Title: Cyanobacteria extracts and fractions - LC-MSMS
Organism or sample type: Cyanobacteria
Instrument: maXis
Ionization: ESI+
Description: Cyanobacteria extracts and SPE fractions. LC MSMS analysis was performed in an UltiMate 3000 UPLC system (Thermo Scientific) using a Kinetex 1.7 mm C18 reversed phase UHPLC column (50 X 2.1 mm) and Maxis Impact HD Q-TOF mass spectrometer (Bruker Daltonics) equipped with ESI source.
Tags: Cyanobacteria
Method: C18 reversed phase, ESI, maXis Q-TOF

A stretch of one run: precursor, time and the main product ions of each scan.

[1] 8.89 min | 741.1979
73.0154   8 | 147.0433   14 | 149.0228   25 | 150.0231   5
167.0347   34 | 168.0363   6 | 221.0684   12 | 225.0278   27
239.0800   33 | 281.0389   35 | 282.0390   11 | 283.0343   7
284.9955   9 | 299.0501   100 | 300.0509   27 | 301.0491   16
326.9562   8 | 341.0091   21 | 342.0062   7 | 344.9673   16
355.0616   21 | 359.0192   43 | 360.0210   15 | 361.0177   10
415.0299   25 | 416.0321   10 | 417.0262   6 | 429.0836   14

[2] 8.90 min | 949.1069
158.9428   4 | 284.8037   3 | 546.6343   3 | 781.1909   100
782.1907   71 | 783.1907   38 | 784.1835   22 | 785.1796   5
786.2026   5

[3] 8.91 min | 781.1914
73.0151   1 | 149.0231   1 | 167.0348   1 | 223.0476   3
224.0495   1 | 225.0272   1 | 281.0399   1 | 284.9999   2
285.9986   1 | 286.9977   1 | 297.0719   1 | 299.0503   3
300.0505   1 | 301.0486   1 | 355.0600   6 | 356.0605   3
357.0590   5 | 358.0595   1 | 359.0212   2 | 360.0187   1
361.0184   2 | 371.0917   1 | 372.0945   2 | 373.0900   2
415.0294   1 | 429.0785   1 | 431.0800   1 | 781.1899   100

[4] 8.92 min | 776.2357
149.0241   9 | 223.0496   39 | 224.0490   10 | 225.0287   12
239.0820   7 | 266.9848   11 | 281.0388   18 | 284.9982   24
285.9982   9 | 297.0707   15 | 299.0516   41 | 300.0514   17
301.0500   14 | 341.0100   17 | 355.0614   100 | 356.0618   38
357.0575   20 | 358.0622   7 | 359.0192   42 | 360.0207   11
361.0196   9 | 371.0945   40 | 372.0954   18 | 373.0848   15
429.0830   27 | 430.0832   16 | 431.0796   9 | 445.1117   11

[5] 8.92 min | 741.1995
73.0169   9 | 149.0228   26 | 167.0366   36 | 207.0147   9
221.0692   11 | 225.0267   29 | 226.0332   9 | 226.9346   7
239.0795   41 | 266.9855   8 | 281.0390   42 | 282.0399   15
284.9958   13 | 299.0512   100 | 300.0469   29 | 301.0493   11
326.9519   11 | 341.0093   16 | 344.9721   13 | 345.9734   7
355.0605   24 | 359.0191   37 | 360.0197   24 | 361.0186   18
415.0315   27 | 416.0341   12 | 417.0213   7 | 429.0797   14

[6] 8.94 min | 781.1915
167.0347   1 | 184.0532   1 | 223.0518   2 | 224.0459   2
225.0295   1 | 281.0406   1 | 283.0372   1 | 284.8023   1
284.9977   1 | 285.9992   1 | 287.0016   1 | 299.0537   3
300.0485   1 | 301.0494   2 | 341.0063   1 | 355.0610   5
356.0637   3 | 357.0609   4 | 358.0635   1 | 359.0179   2
360.0199   1 | 361.0204   2 | 371.0962   1 | 372.0902   1
373.0901   1 | 430.0814   2 | 431.0839   1 | 781.1907   100

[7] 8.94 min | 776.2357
149.0232   9 | 184.0546   12 | 223.0487   23 | 224.0501   10
225.0369   7 | 281.0380   9 | 284.9981   24 | 285.9964   8
297.0713   13 | 299.0504   42 | 300.0517   12 | 303.0092   6
341.0095   17 | 342.0090   9 | 355.0607   100 | 356.0634   36
357.0612   15 | 359.0193   36 | 360.0245   6 | 361.0215   8
371.0934   34 | 372.0954   8 | 373.0818   8 | 415.0263   7
429.0852   23 | 430.0829   9 | 445.1152   8 | 446.1126   8

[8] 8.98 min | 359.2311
90.9481   7 | 175.0960   5 | 184.8660   11 | 357.2013   14
359.2301   100

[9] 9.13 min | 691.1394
90.9480   1 | 158.9436   1 | 190.8823   3 | 191.8821   1
216.9057   1 | 223.0478   3 | 225.0242   2 | 225.0427   1
226.0309   1 | 226.9342   1 | 281.0402   1 | 284.8014   1
297.0685   1 | 299.0518   3 | 300.0500   1 | 301.0482   3
302.0488   1 | 355.0611   4 | 355.1803   1 | 356.0608   2
357.0582   4 | 358.0630   1 | 359.0207   1 | 360.0215   1
372.0899   1 | 373.0860   1 | 430.0859   1 | 691.1401   100

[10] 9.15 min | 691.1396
73.0156   2 | 80.9177   2 | 158.9435   4 | 190.8819   8
218.9001   2 | 223.0454   6 | 225.0338   3 | 226.9365   2
283.0334   1 | 284.7986   2 | 284.9980   2 | 299.0525   3
300.0529   2 | 301.0466   2 | 302.0526   2 | 302.8093   2
355.0600   2 | 355.1799   3 | 356.0659   5 | 357.0569   5
357.1918   2 | 358.0626   2 | 373.0902   2 | 689.5146   2
691.1401   100

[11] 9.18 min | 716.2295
73.0158   7 | 149.0217   7 | 223.0486   23 | 225.0256   13
237.0640   66 | 238.0656   15 | 239.0628   7 | 281.0403   9
284.9978   30 | 285.9990   7 | 297.0681   7 | 299.0513   34
300.0531   10 | 301.0493   8 | 341.0103   16 | 342.0091   8
355.0621   100 | 356.0627   27 | 357.0627   21 | 359.0203   45
360.0184   16 | 371.0926   23 | 372.0923   7 | 373.0856   9
429.0818   28 | 430.0824   9 | 431.0735   6 | 445.1158   6

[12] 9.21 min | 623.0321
289.9301   4 | 329.9484   4 | 331.9441   7 | 351.9518   7
373.9552   4 | 393.9645   18 | 413.9720   11 | 415.9667   14
455.9814   14 | 457.9798   5 | 475.9895   20 | 477.9851   35
478.9827   4 | 540.0035   86 | 541.0075   10 | 558.0144   26
623.0318   100

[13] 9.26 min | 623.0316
269.9243   5 | 289.9321   6 | 292.9120   4 | 329.9492   4
331.9443   10 | 351.9514   7 | 393.9631   21 | 413.9713   11
415.9666   10 | 455.9840   16 | 457.9789   6 | 475.9903   19
477.9852   30 | 540.0040   85 | 541.0086   11 | 558.0145   30
623.0317   100

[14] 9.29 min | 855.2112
149.0225   2 | 223.0474   5 | 224.0480   2 | 225.0297   2
281.0395   2 | 284.9969   4 | 285.9989   3 | 286.9976   2
299.0510   9 | 300.0519   5 | 301.0496   3 | 341.0089   2
355.0616   19 | 356.0632   16 | 357.0599   16 | 358.0603   4
359.0207   7 | 360.0193   4 | 361.0199   5 | 371.0935   5
372.0949   4 | 373.0897   6 | 429.0832   4 | 430.0857   3
431.0831   5 | 432.0786   2 | 447.1131   2 | 855.2116   100

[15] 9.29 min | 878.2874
211.0018   4 | 223.0458   3 | 285.0266   3 | 299.0517   5
355.0613   13 | 356.0611   5 | 357.0617   3 | 359.0493   29
360.0495   9 | 361.0454   5 | 371.0938   4 | 429.0834   4
433.0699   34 | 434.0712   12 | 435.0697   7 | 467.0969   41
468.0982   14 | 469.0979   7 | 541.1184   100 | 542.1220   44
543.1179   32 | 544.1210   11 | 545.1094   5 | 615.1373   13
616.1345   7 | 617.1335   4

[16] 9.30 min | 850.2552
167.0357   5 | 223.0478   19 | 225.0288   6 | 239.0803   5
266.9864   4 | 281.0390   9 | 284.9979   15 | 297.0708   8
299.0508   29 | 300.0511   9 | 301.0478   4 | 341.0088   9
355.0618   100 | 356.0624   33 | 357.0597   19 | 358.0609   4
359.0207   29 | 360.0209   10 | 361.0188   6 | 371.0938   37
372.0932   12 | 373.0869   8 | 415.0313   4 | 429.0834   24
430.0836   10 | 431.0818   6 | 445.1154   11 | 446.1161   4

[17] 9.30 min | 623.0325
289.9334   6 | 331.9442   8 | 351.9498   6 | 393.9644   14
413.9713   10 | 415.9663   10 | 455.9830   14 | 457.9792   4
475.9898   13 | 477.9854   28 | 478.9811   4 | 540.0042   72
541.0062   8 | 558.0139   23 | 623.0316   100

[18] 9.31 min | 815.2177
73.0159   5 | 147.0440   7 | 149.0231   16 | 167.0359   16
221.0690   18 | 225.0269   15 | 239.0801   39 | 240.0803   8
266.9847   6 | 281.0395   21 | 284.9975   23 | 285.9988   5
299.0507   59 | 300.0513   13 | 301.0490   8 | 341.0078   9
344.9662   8 | 355.0616   100 | 356.0611   35 | 357.0601   18
359.0196   27 | 360.0217   10 | 373.0735   6 | 400.9771   5
415.0314   18 | 416.0309   8 | 418.9897   8 | 429.0821   9

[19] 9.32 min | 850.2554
149.0228   5 | 167.0353   5 | 223.0479   21 | 224.0482   5
225.0281   7 | 266.9869   5 | 281.0390   11 | 284.9980   16
297.0709   9 | 299.0508   32 | 300.0513   8 | 301.0481   5
341.0088   11 | 355.0615   100 | 356.0621   37 | 357.0600   20
359.0202   30 | 360.0212   9 | 361.0180   6 | 371.0934   39
372.0938   13 | 373.0865   8 | 415.0313   4 | 429.0833   25
430.0842   10 | 431.0821   6 | 445.1152   12 | 446.1157   5

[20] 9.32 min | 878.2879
136.9766   3 | 211.0023   4 | 239.0800   3 | 285.0259   3
299.0498   6 | 355.0607   14 | 356.0626   6 | 357.0610   4
359.0483   31 | 360.0495   8 | 361.0448   5 | 371.0943   4
433.0704   34 | 434.0701   10 | 435.0674   10 | 467.0984   38
468.0980   17 | 469.0956   11 | 541.1188   100 | 542.1187   50
543.1178   33 | 544.1191   11 | 545.1168   4 | 615.1404   12
616.1409   7 | 617.1359   5

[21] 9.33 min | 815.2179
73.0158   7 | 147.0440   8 | 149.0233   20 | 167.0351   20
207.0165   5 | 221.0680   22 | 225.0275   17 | 239.0801   39
240.0821   10 | 266.9879   8 | 281.0383   20 | 282.0391   5
284.9976   27 | 285.9987   6 | 299.0505   60 | 300.0505   18
301.0488   7 | 341.0090   8 | 344.9647   8 | 355.0612   100
356.0618   36 | 357.0590   20 | 359.0204   28 | 360.0214   8
415.0291   16 | 416.0325   6 | 418.9899   7 | 429.0833   7

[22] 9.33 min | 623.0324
289.9310   4 | 291.9277   4 | 331.9443   9 | 351.9529   7
353.9467   4 | 393.9638   14 | 413.9710   11 | 415.9663   10
455.9857   16 | 457.9777   5 | 475.9906   16 | 477.9866   30
540.0042   82 | 541.0032   8 | 558.0148   26 | 623.0327   100

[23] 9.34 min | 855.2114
149.0228   3 | 223.0473   7 | 224.0492   3 | 225.0398   3
266.9867   3 | 281.0388   4 | 284.9985   6 | 285.9979   3
286.9963   2 | 299.0517   11 | 300.0506   5 | 301.0496   4
341.0097   3 | 343.0061   3 | 355.0617   23 | 356.0623   17
357.0594   16 | 358.0600   5 | 359.0196   9 | 360.0212   5
361.0180   5 | 371.0932   6 | 372.0946   4 | 373.0902   6
429.0825   4 | 430.0833   3 | 431.0818   5 | 855.2105   100

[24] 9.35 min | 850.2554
149.0231   6 | 167.0350   5 | 223.0476   21 | 224.0492   5
225.0284   8 | 239.0801   5 | 266.9858   5 | 281.0395   8
284.9977   19 | 297.0716   7 | 299.0511   32 | 300.0517   9
341.0096   10 | 355.0614   100 | 356.0621   33 | 357.0594   19
359.0207   33 | 360.0206   9 | 361.0179   6 | 371.0935   34
372.0945   13 | 373.0851   10 | 415.0313   5 | 429.0833   21
430.0851   11 | 431.0826   5 | 445.1148   10 | 446.1139   4

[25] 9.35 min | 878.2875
136.9768   4 | 239.0818   4 | 284.9995   4 | 285.0257   3
299.0518   8 | 355.0596   15 | 356.0673   6 | 357.0623   4
359.0474   36 | 360.0514   5 | 361.0472   5 | 372.0970   4
433.0716   32 | 434.0682   8 | 435.0669   7 | 467.0972   31
468.0995   17 | 469.0990   9 | 541.1177   100 | 542.1182   54
543.1169   35 | 544.1180   12 | 545.1263   4 | 615.1411   12
616.1422   6 | 617.1373   7 | 875.1888   4

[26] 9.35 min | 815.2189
73.0149   19 | 91.0299   6 | 147.0453   10 | 149.0224   29
151.0243   6 | 167.0334   16 | 221.0691   18 | 225.0285   21
239.0792   32 | 240.0818   12 | 267.9879   7 | 281.0370   22
284.9980   26 | 299.0514   65 | 300.0498   27 | 301.0462   15
344.9743   10 | 355.0595   100 | 356.0607   29 | 357.0572   23
359.0213   26 | 361.0269   6 | 373.0823   6 | 415.0315   24
416.0325   6 | 417.0246   6 | 418.9921   11 | 429.0846   14

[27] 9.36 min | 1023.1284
343.2173   3 | 855.2127   100 | 856.2126   80 | 857.2102   58
858.2097   31 | 859.2020   13 | 860.2076   4

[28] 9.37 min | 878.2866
216.9081   6 | 223.0493   13 | 239.0841   8 | 299.0515   17
355.0600   19 | 357.0567   6 | 358.0627   6 | 359.0473   36
360.0524   8 | 371.0930   7 | 372.0879   5 | 433.0750   35
434.0717   21 | 435.0699   13 | 445.1153   7 | 446.1110   6
467.0984   47 | 468.0952   12 | 469.0925   14 | 541.1146   100
542.1201   58 | 543.1137   39 | 544.1215   10 | 545.1118   9
615.1422   14 | 616.1400   14 | 617.1324   5 | 875.7541   5

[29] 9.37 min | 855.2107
223.0477   5 | 225.0421   2 | 239.0832   2 | 281.0414   2
283.0367   2 | 285.0026   5 | 285.9974   4 | 286.9966   2
299.0516   7 | 300.0493   4 | 301.0479   4 | 341.0095   3
355.0609   23 | 356.0617   15 | 357.0583   13 | 358.0591   4
359.0179   5 | 360.0196   5 | 361.0184   4 | 371.0949   7
372.0922   5 | 373.0912   6 | 429.0871   3 | 430.0844   3
431.0800   6 | 432.0812   3 | 447.1118   3 | 855.2103   100

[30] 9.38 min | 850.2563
149.0237   4 | 167.0363   4 | 223.0475   25 | 224.0478   4
225.0271   7 | 281.0394   11 | 284.9979   12 | 297.0702   7
299.0510   32 | 300.0523   8 | 301.0494   7 | 341.0101   10
355.0609   100 | 356.0627   33 | 357.0605   15 | 358.0607   4
359.0204   33 | 360.0192   9 | 361.0159   5 | 371.0942   33
372.0939   12 | 373.0919   9 | 415.0306   5 | 429.0815   19
430.0820   13 | 431.0824   5 | 445.1142   13 | 446.1168   5

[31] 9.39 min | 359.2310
90.9481   6 | 117.0456   7 | 184.8701   6 | 357.1915   16
359.2308   100

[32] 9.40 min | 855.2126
73.0160   2 | 147.0434   2 | 223.0481   5 | 224.0462   2
281.0417   5 | 284.9995   5 | 299.0534   7 | 300.0525   5
301.0496   5 | 342.0107   3 | 343.0030   2 | 355.0600   16
356.0630   15 | 357.0595   15 | 358.0595   4 | 359.0215   7
360.0210   4 | 361.0193   4 | 371.0937   7 | 372.0902   4
373.0905   5 | 374.0800   2 | 429.0847   3 | 430.0802   3
431.0815   5 | 432.0802   2 | 447.1144   2 | 855.2101   100

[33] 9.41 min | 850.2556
223.0467   22 | 224.0475   5 | 266.9862   8 | 281.0387   12
284.9966   12 | 285.9960   5 | 286.9993   6 | 297.0717   7
299.0514   34 | 300.0431   6 | 301.0547   5 | 341.0071   12
355.0625   100 | 356.0622   30 | 357.0579   16 | 359.0219   27
360.0207   10 | 361.0176   7 | 371.0927   37 | 372.0913   17
373.0898   12 | 415.0299   6 | 429.0817   29 | 430.0861   12
431.0775   5 | 445.1095   6 | 446.1164   6 | 503.1017   5

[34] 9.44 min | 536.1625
147.0427   9 | 149.0226   32 | 150.0219   5 | 167.0352   30
168.0353   5 | 221.0664   6 | 223.0466   5 | 225.0286   8
239.0816   11 | 264.2574   4 | 281.0387   38 | 282.0403   8
282.2673   19 | 283.0382   8 | 299.0506   100 | 300.0521   25
301.0506   15 | 326.9562   7 | 341.0111   7 | 344.9695   17
345.9695   8 | 346.9644   8 | 355.0586   5 | 359.0232   15
360.0224   5 | 415.0305   27 | 416.0298   13 | 417.0299   6

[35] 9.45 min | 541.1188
149.0223   1 | 151.0202   1 | 158.9450   1 | 167.0337   1
168.0346   1 | 225.0311   1 | 264.2561   1 | 281.0389   1
282.0424   1 | 282.2643   1 | 283.0376   2 | 283.2685   1
284.0354   1 | 299.0500   3 | 300.0523   2 | 301.0496   5
302.0499   1 | 311.2876   1 | 346.9664   1 | 361.0186   1
417.0334   1 | 418.0304   1 | 499.2703   1 | 541.1179   100

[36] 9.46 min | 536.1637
147.0439   13 | 149.0234   31 | 150.0231   7 | 167.0351   21
168.0380   4 | 221.0694   5 | 223.0479   6 | 225.0280   8
239.0801   10 | 240.0820   4 | 264.2582   3 | 281.0392   38
282.0407   7 | 282.2676   9 | 283.0172   4 | 299.0510   100
300.0501   25 | 301.0485   15 | 326.9532   7 | 341.0074   4
344.9676   23 | 345.9693   5 | 355.0610   4 | 359.0193   10
360.0196   3 | 415.0305   23 | 416.0323   7 | 417.0292   4

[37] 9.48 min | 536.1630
80.9197   5 | 147.0438   10 | 149.0222   44 | 167.0350   24
184.8695   9 | 207.0171   8 | 221.0680   11 | 223.0457   6
225.0273   14 | 239.0804   19 | 281.0383   38 | 282.0386   14
282.2686   35 | 283.2716   5 | 299.0508   100 | 299.2922   7
300.0515   28 | 301.0511   15 | 302.0536   6 | 318.7863   6
344.9682   18 | 345.9627   8 | 355.0544   6 | 359.0204   13
363.7832   8 | 415.0318   27 | 416.0323   6 | 533.4899   6

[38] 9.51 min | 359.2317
90.9471   6 | 115.9375   6 | 121.0377   4 | 147.0626   7
260.8823   4 | 357.1958   16 | 359.2305   100

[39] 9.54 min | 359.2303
187.0511   6 | 199.1302   5 | 357.1527   9 | 357.1918   13
359.2298   100

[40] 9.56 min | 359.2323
64.9454   5 | 226.9422   5 | 357.1929   15 | 359.2317   100

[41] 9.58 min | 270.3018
186.2030   18 | 187.2051   4 | 203.0458   5 | 226.2363   19
227.2375   4 | 254.2337   5 | 270.3026   100

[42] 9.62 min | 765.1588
223.0479   5 | 224.0511   2 | 225.0381   4 | 226.0309   2
226.9345   5 | 227.0440   1 | 266.9822   1 | 281.0421   2
284.9982   2 | 285.9995   2 | 286.9924   2 | 299.0501   6
300.0528   5 | 301.0507   7 | 302.0469   2 | 355.0598   7
356.0603   8 | 357.0586   14 | 358.0576   5 | 371.0934   3
372.0927   3 | 373.0868   3 | 375.0702   2 | 429.0794   2
431.0790   2 | 761.5604   3 | 762.6975   4 | 765.1586   100

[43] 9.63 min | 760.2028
158.9415   10 | 167.0358   17 | 216.9052   8 | 223.0486   44
224.0480   12 | 225.0246   19 | 226.9311   12 | 267.9903   10
281.0372   20 | 282.0395   12 | 284.9997   23 | 285.9985   10
297.0710   12 | 299.0510   85 | 300.0533   54 | 301.0563   11
303.0037   9 | 341.0081   12 | 355.0626   100 | 356.0636   33
357.0640   20 | 359.0205   18 | 371.0943   56 | 372.0916   19
429.0888   17 | 430.0892   14 | 445.1129   7 | 757.6433   7

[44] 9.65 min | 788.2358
223.0452   17 | 225.0278   10 | 226.9328   7 | 237.0636   88
238.0652   15 | 239.0605   9 | 281.0361   14 | 284.9991   23
286.0011   12 | 297.0690   10 | 299.0500   41 | 311.0862   10
341.0113   11 | 344.9647   7 | 355.0609   100 | 356.0605   38
357.0606   9 | 359.0181   40 | 360.0218   10 | 361.0177   11
371.0921   33 | 373.0833   18 | 415.0311   9 | 429.0771   18
430.0828   8 | 445.1168   7 | 503.1077   9 | 785.5614   10

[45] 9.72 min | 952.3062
211.0048   3 | 284.9984   4 | 355.0612   8 | 359.0490   8
360.0453   6 | 361.0488   4 | 371.0960   9 | 433.0694   33
434.0729   16 | 435.0724   10 | 467.1012   21 | 468.0969   14
469.0953   8 | 507.0958   11 | 508.0892   6 | 541.1179   100
542.1198   52 | 543.1175   29 | 544.1185   9 | 545.1231   5
592.2678   3 | 615.1368   20 | 616.1401   14 | 617.1395   7
618.1401   4

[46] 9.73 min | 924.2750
149.0220   5 | 223.0477   17 | 224.0480   4 | 225.0265   5
239.0805   5 | 266.9861   4 | 281.0387   8 | 284.9977   12
297.0713   10 | 299.0504   29 | 300.0506   8 | 341.0066   10
355.0613   100 | 356.0625   33 | 357.0599   20 | 359.0202   29
360.0215   9 | 361.0166   5 | 371.0936   47 | 372.0948   16
373.0915   11 | 429.0835   34 | 430.0834   13 | 431.0809   9
445.1159   13 | 446.1168   7 | 447.1112   4 | 503.1050   4

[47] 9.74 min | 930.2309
223.0477   9 | 224.0494   5 | 284.9980   6 | 285.9981   4
286.9922   5 | 299.0513   15 | 300.0531   9 | 301.0487   10
341.0085   5 | 343.0092   4 | 355.0609   42 | 356.0618   29
357.0593   35 | 358.0588   13 | 359.0187   12 | 359.0573   6
360.0193   10 | 361.0180   9 | 371.0951   18 | 372.0945   13
373.0912   16 | 374.0892   6 | 429.0828   12 | 430.0863   10
431.0824   16 | 432.0807   7 | 447.1132   6 | 930.2323   100

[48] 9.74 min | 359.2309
90.9477   5 | 158.9407   11 | 357.1929   20 | 359.2320   100

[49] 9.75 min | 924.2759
149.0225   6 | 167.0355   5 | 223.0473   16 | 225.0285   6
239.0815   4 | 266.9861   4 | 281.0388   11 | 284.9966   13
285.9989   3 | 297.0704   8 | 299.0506   28 | 300.0512   7
341.0084   10 | 355.0616   100 | 356.0621   34 | 357.0588   18
359.0203   34 | 360.0208   11 | 361.0188   7 | 371.0930   45
372.0935   16 | 373.0860   9 | 415.0324   4 | 429.0825   35
430.0840   14 | 431.0817   8 | 445.1154   16 | 446.1151   6

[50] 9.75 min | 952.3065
355.0610   11 | 356.0624   4 | 359.0475   8 | 429.0854   4
433.0697   43 | 434.0703   17 | 435.0677   11 | 467.0966   32
468.1020   14 | 469.0945   7 | 507.0914   16 | 508.0938   8
509.0880   5 | 541.1187   100 | 542.1188   49 | 543.1161   32
544.1187   13 | 545.1171   4 | 615.1401   22 | 616.1398   14
617.1389   11 | 618.1375   5 | 949.2055   4

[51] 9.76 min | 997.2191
359.0493   7 | 433.0700   57 | 434.0701   19 | 435.0693   12
467.0969   28 | 468.0971   11 | 469.0955   7 | 507.0916   22
508.0909   8 | 509.0882   5 | 541.1181   100 | 542.1187   54
543.1170   32 | 544.1183   10 | 545.1171   4 | 615.1396   26
616.1381   13 | 617.1396   10 | 618.1368   4 | 929.2305   77
930.2321   74 | 931.2292   51 | 932.2309   33 | 933.2274   15
934.2294   6
